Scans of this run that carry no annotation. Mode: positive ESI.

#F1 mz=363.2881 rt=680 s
363.2855 : 5, 331.2611 : 6, 193.1580 : 9, 180.1470 : 18, 179.1415 : 100, 136.0912 : 5, 135.0812 : 8, 123.0796 : 17, 109.0618 : 15, 95.0846 : 7

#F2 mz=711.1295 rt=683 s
711.1277 : 100, 709.5492 : 5, 709.4563 : 5, 599.5083 : 6, 596.4857 : 5, 574.4773 : 4, 475.3065 : 5, 395.3105 : 10, 357.0542 : 5, 355.0690 : 5, 337.2925 : 4, 309.1398 : 4, 277.1374 : 7, 249.1433 : 5, 232.0949 : 6, 223.0981 : 5, 209.0811 : 11, 137.0595 : 8

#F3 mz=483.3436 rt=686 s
483.3454 : 100, 481.3590 : 14, 481.2639 : 3, 480.3517 : 5, 466.3379 : 8, 465.3334 : 18, 322.2761 : 3, 321.2711 : 2, 284.2652 : 6, 283.2625 : 19, 277.1793 : 3, 256.2595 : 7, 237.1080 : 2, 229.2388 : 5, 228.2325 : 16, 175.1107 : 3, 149.0945 : 3, 95.0850 : 3

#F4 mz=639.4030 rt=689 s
639.4023 : 100, 637.4432 : 3, 622.3904 : 6, 621.3965 : 16, 548.3403 : 4, 547.3403 : 9, 533.3232 : 3, 529.3311 : 3, 485.2920 : 3, 433.2661 : 4, 417.2355 : 3, 351.1887 : 4, 273.1543 : 3, 261.1458 : 5, 195.0973 : 3, 192.1058 : 3, 177.0847 : 7, 134.0683 : 5

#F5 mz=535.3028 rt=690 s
535.3028 : 100, 533.3918 : 4, 533.3502 : 5, 533.2629 : 3, 331.2287 : 3, 313.2045 : 4, 283.1793 : 7, 272.0905 : 3, 258.2494 : 4, 258.0901 : 3, 251.1218 : 3, 237.1456 : 3, 223.0963 : 3, 213.0399 : 3, 203.9972 : 3, 163.0697 : 3, 158.9897 : 3, 98.9861 : 5

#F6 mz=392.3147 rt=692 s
331.1759 : 21, 313.1697 : 22, 264.2636 : 21, 209.0821 : 19, 203.0222 : 20, 199.0275 : 24, 199.0019 : 19, 189.0055 : 100, 185.0093 : 32, 184.9835 : 24, 177.0042 : 30, 174.9895 : 89, 173.0111 : 28, 170.9962 : 36, 158.9918 : 18, 157.0179 : 20, 130.9994 : 26, 116.9830 : 19

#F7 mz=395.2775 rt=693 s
203.0211 : 24, 199.0249 : 29, 198.9983 : 26, 190.9993 : 25, 189.0051 : 93, 185.0101 : 37, 184.9827 : 20, 176.9866 : 38, 174.9897 : 100, 173.0101 : 44, 170.9940 : 28, 158.9959 : 30, 157.0151 : 25, 148.9607 : 24, 145.0154 : 33, 143.0010 : 24, 130.9996 : 21, 116.9812 : 25

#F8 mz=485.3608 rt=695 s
485.3554 : 100, 483.3782 : 63, 482.3722 : 16, 353.1782 : 7, 322.2817 : 10, 321.2785 : 34, 311.2928 : 9, 284.2669 : 9, 283.2625 : 27, 255.2276 : 8, 239.0889 : 7, 228.2361 : 9, 209.0752 : 13, 200.2002 : 22, 187.0387 : 18, 165.0912 : 31, 147.1212 : 7, 123.0400 : 13

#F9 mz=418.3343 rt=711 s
402.3393 : 4, 401.3382 : 22, 400.3333 : 77, 273.2186 : 7, 255.2102 : 6, 217.1229 : 4, 192.1130 : 7, 191.1056 : 10, 189.0918 : 6, 178.0946 : 12, 177.0902 : 100, 175.0735 : 9, 163.0738 : 7, 161.0607 : 4, 150.0672 : 10, 138.0667 : 31, 137.0590 : 71, 136.0513 : 24

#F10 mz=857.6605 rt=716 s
857.6589 : 15, 442.3333 : 19, 441.3322 : 100, 440.3248 : 69

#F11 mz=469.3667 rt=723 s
469.3656 : 100, 467.2624 : 6, 451.3245 : 4, 321.2744 : 5, 281.1330 : 3, 280.1642 : 4, 216.1068 : 3, 213.0927 : 6, 209.0772 : 6, 197.0794 : 6, 195.0995 : 5, 187.0346 : 14, 173.0761 : 5, 171.0771 : 6, 163.1452 : 3, 157.0992 : 4, 126.0250 : 5, 110.0639 : 5

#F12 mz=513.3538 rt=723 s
513.3569 : 100, 409.3092 : 5, 339.2241 : 5, 298.9756 : 5, 283.2623 : 7, 256.2653 : 6, 251.0406 : 6, 211.0656 : 7, 205.1295 : 5, 193.0807 : 6, 181.0850 : 6, 179.1905 : 5, 142.9758 : 6, 142.0244 : 7, 107.0103 : 5, 105.0677 : 6, 88.0737 : 5

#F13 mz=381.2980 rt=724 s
381.2965 : 28, 213.0425 : 27, 203.0216 : 41, 199.0226 : 90, 191.0007 : 52, 189.0049 : 100, 185.0094 : 96, 184.9866 : 34, 181.0512 : 21, 176.9862 : 48, 174.9907 : 82, 170.9948 : 44, 157.0145 : 41, 155.0135 : 22, 153.0216 : 35, 145.0173 : 25, 142.9987 : 40, 130.9974 : 43

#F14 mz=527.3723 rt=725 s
527.3669 : 100, 525.4305 : 6, 525.3613 : 8, 423.1302 : 5, 399.2757 : 7, 398.2747 : 40, 397.2703 : 90, 232.9986 : 4, 209.0762 : 5, 197.0743 : 7, 195.0972 : 5, 194.9045 : 4, 181.0856 : 5, 155.0083 : 6, 98.9824 : 7

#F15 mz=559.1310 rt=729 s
559.1319 : 100, 557.3588 : 3, 371.1674 : 3, 358.0768 : 4, 358.0571 : 4, 357.0627 : 4, 301.0576 : 8, 300.0614 : 3, 299.0544 : 3, 287.0109 : 4, 286.0126 : 3, 285.0177 : 4, 279.1535 : 3, 267.9994 : 3, 225.0435 : 6, 224.0645 : 2, 223.0612 : 6, 211.1003 : 3

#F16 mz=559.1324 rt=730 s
559.1307 : 100, 358.0691 : 3, 357.0690 : 7, 356.0701 : 1, 355.0836 : 2, 301.0574 : 5, 300.0608 : 4, 299.0626 : 3, 288.0069 : 3, 287.0086 : 4, 285.0091 : 3, 268.9969 : 1, 227.0421 : 6, 226.0426 : 4, 225.0508 : 7, 224.0702 : 3, 223.0642 : 6, 165.0919 : 1

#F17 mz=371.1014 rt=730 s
355.0700 : 8, 303.0294 : 9, 301.0626 : 6, 300.0595 : 14, 299.0608 : 41, 287.0070 : 11, 286.0081 : 19, 285.0089 : 100, 283.0356 : 13, 281.0522 : 11, 269.9804 : 6, 268.9823 : 38, 267.9976 : 12, 266.9987 : 46, 265.0181 : 6, 169.0307 : 9, 167.0546 : 10, 149.0456 : 15

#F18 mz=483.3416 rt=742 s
483.3441 : 100, 481.3607 : 37, 359.2318 : 6, 320.2663 : 6, 319.2613 : 15, 297.1283 : 4, 283.2643 : 8, 239.0862 : 3, 237.1025 : 5, 228.2312 : 7, 123.0367 : 4

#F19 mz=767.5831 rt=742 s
765.5374 : 4, 483.3344 : 4, 359.2853 : 5, 358.2778 : 36, 357.2789 : 100, 355.2671 : 7, 339.2606 : 5, 309.1286 : 5, 247.1652 : 6, 229.1998 : 4, 221.1517 : 6, 215.1768 : 5, 195.1347 : 6, 184.0736 : 32, 161.1321 : 6, 149.1346 : 4, 147.1153 : 4, 133.1006 : 5

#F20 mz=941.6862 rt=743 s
484.3459 : 11, 483.3409 : 63, 483.2809 : 5, 482.3362 : 100, 481.3623 : 7, 481.3287 : 5, 319.2597 : 6

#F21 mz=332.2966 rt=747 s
332.2936 : 100, 264.2614 : 12, 252.2310 : 17, 218.8691 : 18, 203.1073 : 14, 167.1255 : 15, 149.1363 : 15, 140.1064 : 14, 135.1105 : 16, 135.0719 : 16, 121.1013 : 20, 110.0962 : 28, 109.1000 : 18, 109.0635 : 14, 108.0528 : 19, 107.0884 : 45, 98.0601 : 23, 91.0565 : 22

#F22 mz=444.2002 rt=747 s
427.3398 : 5, 426.3495 : 7, 315.0889 : 6, 279.0270 : 5, 252.9976 : 7, 242.9954 : 5, 231.1384 : 6, 219.0327 : 7, 205.1210 : 12, 203.1478 : 5, 203.1054 : 6, 193.0553 : 6, 169.0138 : 7, 166.0919 : 11, 165.0903 : 100, 164.0834 : 13, 149.0941 : 9, 109.1045 : 7

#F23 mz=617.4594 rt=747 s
617.4616 : 100, 615.4490 : 14, 615.4187 : 8, 607.4543 : 10, 558.0202 : 14, 540.0105 : 53, 477.9900 : 17, 475.9987 : 13, 456.0009 : 7, 415.9738 : 7, 413.9814 : 7, 393.9695 : 9, 331.9535 : 8, 289.9460 : 7, 197.0757 : 6, 181.0830 : 9, 165.0905 : 7, 120.0447 : 8

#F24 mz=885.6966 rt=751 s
885.6901 : 17, 456.3469 : 8, 455.3430 : 37, 454.3412 : 100, 305.2821 : 4

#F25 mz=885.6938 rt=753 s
885.6926 : 12, 456.3500 : 6, 455.3455 : 36, 454.3414 : 100

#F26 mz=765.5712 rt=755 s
729.5623 : 7, 455.3507 : 8, 391.2816 : 24, 374.2780 : 26, 373.2757 : 41, 358.2793 : 12, 357.2802 : 100, 356.2598 : 15, 355.2627 : 99, 338.2179 : 6, 337.2521 : 27, 310.2591 : 7, 309.2576 : 34, 245.1520 : 6, 235.1736 : 6, 215.1796 : 11, 184.0718 : 36, 161.1294 : 8

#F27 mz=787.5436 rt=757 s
787.5491 : 29, 785.5302 : 7, 785.1400 : 6, 526.5112 : 5, 525.5048 : 15, 524.4980 : 29, 413.2686 : 8, 395.2571 : 6, 312.2891 : 5, 186.0745 : 8, 185.0753 : 13, 184.0736 : 100

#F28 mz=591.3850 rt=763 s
589.4483 : 9, 589.4078 : 7, 588.5430 : 10, 574.3737 : 7, 573.3734 : 13, 557.4640 : 6, 472.3402 : 9, 471.3526 : 27, 470.3452 : 61, 321.0929 : 9, 308.0762 : 13, 307.0747 : 48, 251.0889 : 7, 207.0691 : 16, 206.0632 : 100, 204.0458 : 19, 181.0798 : 6, 121.0983 : 7

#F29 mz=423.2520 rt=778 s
203.0180 : 22, 199.0254 : 23, 191.0004 : 37, 189.0053 : 100, 187.0088 : 34, 185.0117 : 25, 183.0446 : 18, 181.0516 : 20, 178.9991 : 21, 177.0028 : 42, 174.9921 : 76, 173.0110 : 31, 170.9949 : 29, 167.0354 : 28, 158.9951 : 25, 157.0172 : 18, 131.0020 : 16, 116.9729 : 22

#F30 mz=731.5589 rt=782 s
729.5153 : 11, 729.4151 : 5, 358.2824 : 22, 357.2795 : 100, 339.2743 : 6, 321.2558 : 6, 276.1987 : 5, 275.1964 : 8, 261.1817 : 11, 243.2119 : 7, 215.1776 : 7, 203.1839 : 6, 197.0769 : 6, 184.0717 : 66, 167.1149 : 5, 163.1507 : 7, 137.0622 : 6, 135.1179 : 11

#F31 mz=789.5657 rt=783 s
789.5670 : 100, 787.5460 : 3, 772.5476 : 2, 771.5485 : 5, 560.3508 : 1, 416.5037 : 1, 415.2837 : 8, 407.2059 : 1, 398.2711 : 2, 397.2688 : 9, 372.2427 : 1, 357.2782 : 2, 339.2711 : 1, 330.0285 : 2, 184.0746 : 15, 184.0503 : 2, 184.0306 : 2, 108.0838 : 1

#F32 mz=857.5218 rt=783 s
857.5161 : 13, 576.5034 : 6, 575.5042 : 12, 284.0193 : 8, 283.0192 : 100

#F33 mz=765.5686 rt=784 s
729.5391 : 5, 358.2825 : 18, 357.2785 : 100, 356.2684 : 9, 355.2640 : 25, 339.2689 : 9, 337.2500 : 4, 309.2571 : 6, 215.1801 : 4, 184.0732 : 5

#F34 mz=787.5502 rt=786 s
787.5492 : 100, 395.2524 : 12, 357.2768 : 3, 338.2507 : 2, 186.0777 : 6, 185.0776 : 4, 184.0735 : 44

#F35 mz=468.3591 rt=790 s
468.3556 : 100, 306.2926 : 5, 305.2831 : 19, 281.1313 : 7, 206.9883 : 5, 187.0554 : 5, 187.0323 : 5, 186.0642 : 23, 166.0904 : 7, 160.0748 : 44, 156.0269 : 5

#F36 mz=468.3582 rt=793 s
468.3576 : 100, 306.2831 : 3, 305.2817 : 14, 305.2106 : 2, 249.1390 : 2, 209.0794 : 2, 186.0654 : 30, 170.0526 : 1, 165.0905 : 3, 160.0778 : 10, 156.9958 : 2, 133.9804 : 2, 133.0974 : 2, 123.0213 : 2, 121.0992 : 3

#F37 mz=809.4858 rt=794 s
586.2815 : 7, 501.3192 : 5, 468.3577 : 6, 462.2066 : 6, 303.1710 : 23, 297.1205 : 5, 204.0828 : 7, 186.0761 : 6, 185.0726 : 4, 184.0732 : 100, 180.1015 : 29, 168.0678 : 4

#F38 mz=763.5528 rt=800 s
760.5752 : 4, 373.2706 : 15, 357.2691 : 6, 356.2723 : 7, 355.2623 : 24, 337.2504 : 8, 309.2591 : 10, 186.0787 : 5, 185.0732 : 9, 184.0726 : 100

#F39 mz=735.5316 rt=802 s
735.5269 : 24, 718.5225 : 10, 717.5243 : 36, 612.4469 : 8, 611.4470 : 18, 610.4448 : 63, 609.4385 : 13, 594.4538 : 5, 593.4343 : 28, 592.4374 : 66, 415.3064 : 5, 273.1787 : 4, 215.1877 : 4, 205.1254 : 4, 185.0735 : 10, 184.0730 : 100, 165.0891 : 11, 151.0739 : 8

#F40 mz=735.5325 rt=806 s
735.5322 : 42, 719.5264 : 8, 718.5171 : 45, 717.5197 : 59, 612.4617 : 12, 611.4517 : 52, 610.4452 : 100, 609.4401 : 6, 595.4480 : 6, 594.4375 : 9, 593.4406 : 36, 592.4355 : 100, 328.1547 : 5, 191.1056 : 5, 185.0794 : 5, 184.0721 : 54, 151.0757 : 7

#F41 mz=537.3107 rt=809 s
537.3112 : 100, 535.2719 : 6, 522.5261 : 4, 311.2949 : 27, 302.3010 : 3, 285.2667 : 3, 284.2939 : 49, 283.2611 : 53, 282.2734 : 7, 274.2776 : 4, 272.2560 : 3, 256.2631 : 39, 255.2362 : 3, 247.2014 : 4, 225.0346 : 3, 205.0625 : 3, 167.0370 : 3, 119.0835 : 3

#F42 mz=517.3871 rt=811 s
517.3829 : 100, 404.2074 : 8, 403.1979 : 10, 347.1429 : 13, 325.1602 : 4, 312.9928 : 4, 292.0764 : 5, 291.0795 : 9, 265.1794 : 4, 239.0890 : 5, 200.9654 : 4, 185.0771 : 4, 175.0016 : 5, 147.1198 : 4

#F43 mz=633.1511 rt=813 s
633.1489 : 100, 630.4743 : 3, 361.0255 : 5, 357.0681 : 16, 356.0775 : 7, 355.0709 : 7, 301.0587 : 6, 300.0673 : 5, 299.0627 : 7, 288.0106 : 3, 287.0088 : 4, 286.0019 : 4, 285.0085 : 8, 227.0390 : 4, 226.0451 : 4, 225.0420 : 9, 224.0628 : 6, 223.0621 : 13

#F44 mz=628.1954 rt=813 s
429.0905 : 7, 371.1043 : 12, 359.0306 : 28, 357.0673 : 20, 356.0710 : 25, 355.0699 : 100, 341.0196 : 7, 300.0606 : 9, 299.0609 : 55, 297.0754 : 7, 286.0099 : 13, 285.0089 : 47, 281.0519 : 11, 266.9991 : 17, 225.0440 : 35, 224.0641 : 12, 223.0632 : 46, 167.0554 : 7

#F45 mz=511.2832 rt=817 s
311.2866 : 6, 283.2620 : 18, 274.2729 : 5, 256.2635 : 16, 209.0755 : 7, 160.9503 : 5, 142.9374 : 100

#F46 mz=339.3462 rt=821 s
283.2791 : 12, 282.2777 : 100, 219.8699 : 9, 174.9870 : 6, 142.9992 : 8, 142.9785 : 5, 139.1111 : 6, 125.0905 : 7, 100.0719 : 5

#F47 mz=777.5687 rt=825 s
777.5729 : 100, 774.5180 : 4, 597.4770 : 13, 575.5076 : 4, 465.3705 : 5, 371.0954 : 6, 358.2127 : 4, 355.0821 : 7, 310.2012 : 4, 302.1740 : 4, 283.1500 : 4, 263.1312 : 4, 223.0940 : 6, 201.1613 : 4, 184.0733 : 20, 181.0791 : 4, 146.9834 : 8, 137.0938 : 4

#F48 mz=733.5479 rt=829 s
733.5461 : 63, 731.4785 : 5, 185.0793 : 6, 184.0732 : 100, 147.1153 : 5

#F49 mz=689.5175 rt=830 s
689.5185 : 100, 687.4285 : 7, 686.4348 : 17, 668.5163 : 5, 414.3006 : 4, 264.2699 : 12, 135.1170 : 4, 102.0642 : 4, 85.1017 : 3

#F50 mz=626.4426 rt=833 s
624.0341 : 35, 623.0330 : 100, 622.0312 : 5, 609.4400 : 4, 608.4343 : 8, 559.0259 : 6, 542.0098 : 5, 541.0117 : 16, 478.9920 : 6, 393.9689 : 5

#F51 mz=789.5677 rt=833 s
789.5639 : 100, 787.5591 : 2, 786.5659 : 1, 459.1965 : 1, 433.2882 : 1, 416.2846 : 2, 415.2829 : 6, 397.2737 : 5, 358.2781 : 2, 357.2701 : 1, 339.2461 : 1, 255.1414 : 1, 241.1937 : 1, 197.0797 : 1, 195.1064 : 1, 185.0740 : 2, 184.0746 : 17, 171.1217 : 1

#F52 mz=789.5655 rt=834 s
789.5637 : 100, 787.5923 : 1, 787.5534 : 1, 416.2881 : 1, 415.2799 : 6, 415.2317 : 1, 398.2702 : 1, 397.2730 : 5, 359.2924 : 1, 359.2583 : 1, 358.2780 : 1, 357.2756 : 1, 185.0724 : 1, 184.0733 : 6, 149.1329 : 1, 123.0486 : 1

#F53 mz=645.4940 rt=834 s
645.4901 : 100, 643.5034 : 5, 357.2709 : 4, 357.2440 : 4, 356.2572 : 3, 355.2612 : 10, 293.1712 : 4, 282.2734 : 5, 267.1235 : 3, 231.9399 : 4, 168.1023 : 3, 121.0879 : 4, 107.0862 : 3

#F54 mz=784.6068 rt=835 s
359.2918 : 4, 358.2798 : 23, 357.2782 : 100, 339.2727 : 6, 185.0759 : 4, 184.0727 : 100

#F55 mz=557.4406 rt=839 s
557.4382 : 100, 405.3521 : 4, 355.0650 : 2, 239.1808 : 3, 185.1357 : 2, 183.0602 : 3, 181.0889 : 3, 165.0883 : 4, 151.0352 : 2, 150.0983 : 2, 149.1354 : 3, 123.0420 : 3

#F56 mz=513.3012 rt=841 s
410.2048 : 25, 363.2136 : 17, 311.2946 : 20, 284.2621 : 18, 283.2631 : 93, 257.2646 : 26, 256.2618 : 100, 228.2279 : 19, 193.0892 : 19, 168.9378 : 17, 161.1316 : 21, 142.9407 : 67, 123.0368 : 18

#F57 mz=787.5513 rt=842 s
787.5466 : 100, 785.1785 : 6, 784.4922 : 7, 784.4366 : 4, 413.2637 : 13, 406.1895 : 4, 397.2272 : 4, 357.2762 : 22, 331.1562 : 4, 304.0149 : 4, 277.1982 : 4, 275.1976 : 5, 243.2079 : 4, 203.1420 : 4, 197.0780 : 5, 185.0768 : 13, 184.0732 : 81, 109.1007 : 5

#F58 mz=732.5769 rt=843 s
714.4952 : 10, 713.4860 : 15, 433.3167 : 6, 416.3075 : 7, 415.3028 : 40, 414.2966 : 100, 357.2661 : 9, 340.2692 : 6, 339.2683 : 25, 264.1561 : 7, 252.1550 : 6, 215.1751 : 12, 212.1250 : 6, 201.1609 : 9, 185.0762 : 8, 184.0728 : 82, 175.0693 : 6, 158.0798 : 10

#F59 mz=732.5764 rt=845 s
415.3081 : 21, 414.3005 : 100, 358.2807 : 14, 357.2805 : 41, 339.2680 : 29, 321.2506 : 10, 243.2090 : 11, 215.1800 : 13, 211.1487 : 7, 201.1606 : 14, 185.0782 : 8, 184.0725 : 68, 161.1351 : 6, 158.0833 : 8, 149.1346 : 6, 149.0952 : 6, 147.1165 : 7, 109.1033 : 7

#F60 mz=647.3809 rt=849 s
645.4734 : 6, 617.3496 : 5, 616.3659 : 5, 336.0738 : 5, 316.0719 : 7, 288.0463 : 5, 283.2814 : 19, 282.2776 : 100, 264.2686 : 5, 254.9627 : 9, 236.9530 : 11, 231.9399 : 10, 213.9320 : 8, 195.9213 : 8, 156.9961 : 6, 117.9599 : 6, 115.9628 : 10, 83.0854 : 5

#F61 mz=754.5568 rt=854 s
754.5559 : 24, 184.0729 : 100

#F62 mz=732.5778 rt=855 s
415.3037 : 33, 414.3009 : 100, 340.2721 : 12, 339.2669 : 37, 321.2575 : 25, 257.1886 : 5, 252.1589 : 7, 229.1945 : 5, 229.1575 : 13, 215.1793 : 12, 211.1484 : 7, 201.1608 : 8, 184.0744 : 31, 175.1498 : 6, 161.1310 : 8, 158.0820 : 10, 149.1307 : 6, 135.1163 : 8

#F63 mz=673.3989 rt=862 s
642.3770 : 7, 641.3698 : 11, 357.2776 : 5, 355.2633 : 4, 334.0785 : 9, 316.0666 : 5, 309.2968 : 19, 308.2948 : 100, 260.0442 : 5, 208.0577 : 4

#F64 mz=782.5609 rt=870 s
465.2881 : 15, 464.2826 : 55, 382.1993 : 5, 354.1738 : 6, 339.2663 : 15, 321.2517 : 4, 215.1816 : 6, 184.0730 : 100, 146.9802 : 11, 126.0226 : 10

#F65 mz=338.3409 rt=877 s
338.3422 : 100, 321.3197 : 6, 256.2536 : 7, 184.1575 : 8, 166.0899 : 6, 150.1407 : 6, 149.1299 : 11, 121.1013 : 14, 114.1289 : 9, 109.0967 : 20, 100.0725 : 7, 97.1018 : 6, 97.0639 : 6, 95.0860 : 12, 93.0669 : 8, 91.0580 : 7

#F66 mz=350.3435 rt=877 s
350.3404 : 100, 138.0848 : 5, 135.1247 : 4, 128.0416 : 4, 112.0721 : 12, 107.0841 : 5, 93.0668 : 5

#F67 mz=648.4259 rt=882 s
648.4282 : 100, 645.3903 : 6, 482.2218 : 6, 480.4856 : 5, 429.2430 : 6, 422.1830 : 6, 397.2270 : 6, 396.2205 : 20, 349.1661 : 6, 293.1718 : 5, 264.2701 : 11, 245.1544 : 8, 211.0929 : 5, 187.1430 : 6, 153.0547 : 7, 147.0652 : 5, 132.9810 : 6, 125.0647 : 5

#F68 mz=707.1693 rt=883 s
707.1682 : 100, 648.4449 : 4, 551.3324 : 4, 373.0977 : 4, 361.0297 : 5, 360.0252 : 4, 359.0641 : 4, 359.0241 : 4, 357.0657 : 16, 356.0680 : 4, 355.0711 : 7, 301.0656 : 4, 300.0620 : 6, 299.0687 : 4, 285.0096 : 8, 225.0446 : 6, 223.0634 : 6, 131.0817 : 4

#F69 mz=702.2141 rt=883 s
430.0871 : 11, 429.0878 : 23, 371.1001 : 23, 360.0284 : 20, 359.0278 : 58, 357.0681 : 23, 356.0716 : 35, 355.0685 : 100, 341.0181 : 15, 300.0640 : 14, 299.0611 : 62, 297.0797 : 13, 286.0076 : 15, 285.0098 : 41, 281.0517 : 21, 225.0419 : 29, 223.0631 : 49, 167.0548 : 13

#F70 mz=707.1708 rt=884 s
707.1692 : 100, 431.0866 : 3, 430.0879 : 2, 361.0273 : 5, 360.0250 : 6, 359.0664 : 3, 359.0291 : 5, 358.0706 : 5, 357.0674 : 12, 356.0708 : 7, 355.0697 : 6, 301.0608 : 6, 300.0593 : 5, 299.0612 : 8, 287.0083 : 4, 285.0100 : 5, 225.0479 : 4, 223.0642 : 8

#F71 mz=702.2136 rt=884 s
429.0888 : 22, 371.1015 : 17, 360.0254 : 15, 359.0277 : 49, 357.0675 : 14, 356.0702 : 29, 355.0693 : 100, 341.0183 : 14, 301.0585 : 9, 300.0625 : 14, 299.0615 : 56, 297.0819 : 9, 285.0096 : 40, 281.0505 : 11, 266.9998 : 8, 225.0426 : 25, 223.0641 : 44, 167.0561 : 11

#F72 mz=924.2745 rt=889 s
922.0025 : 20, 446.1291 : 10, 445.1212 : 12, 430.0923 : 11, 429.0874 : 37, 372.1094 : 13, 371.1014 : 43, 359.0259 : 31, 357.0675 : 25, 356.0666 : 35, 355.0685 : 100, 299.0607 : 43, 297.0791 : 10, 285.0079 : 22, 281.0544 : 10, 223.0622 : 25, 184.0736 : 10, 149.0446 : 17

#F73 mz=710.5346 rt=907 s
663.4450 : 20, 608.3859 : 15, 600.5059 : 34, 599.5011 : 100, 552.3303 : 19, 551.3237 : 27, 496.2668 : 14, 495.2654 : 33, 355.2599 : 28, 337.2583 : 37, 309.2589 : 20, 199.1515 : 12, 169.0272 : 21, 161.1337 : 12, 149.1328 : 13, 112.9991 : 15, 109.1018 : 13, 95.0852 : 17

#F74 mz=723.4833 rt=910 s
686.4368 : 25, 685.4346 : 100, 663.4590 : 5, 608.3990 : 5, 607.3898 : 11, 596.4803 : 6, 595.4718 : 8, 552.3295 : 8, 551.3250 : 16, 496.2667 : 10, 495.2627 : 16, 134.9795 : 4

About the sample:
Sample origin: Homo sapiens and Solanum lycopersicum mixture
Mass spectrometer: maXis
Study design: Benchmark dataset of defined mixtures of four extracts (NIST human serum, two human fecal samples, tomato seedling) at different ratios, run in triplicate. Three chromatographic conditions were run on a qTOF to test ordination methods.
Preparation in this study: Extraction in 70/30 MeOH/water, Oasis HLB SPE, resuspension with amitriptyline internal standard. UHPLC on Kinetex C18 or C18 polar columns, Maxis II qTOF, positive mode, triplicate injections.
Material: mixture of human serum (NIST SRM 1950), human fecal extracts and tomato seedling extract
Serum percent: 0
Extract: 70/30 methanol/water, SPE Oasis HLB
Project: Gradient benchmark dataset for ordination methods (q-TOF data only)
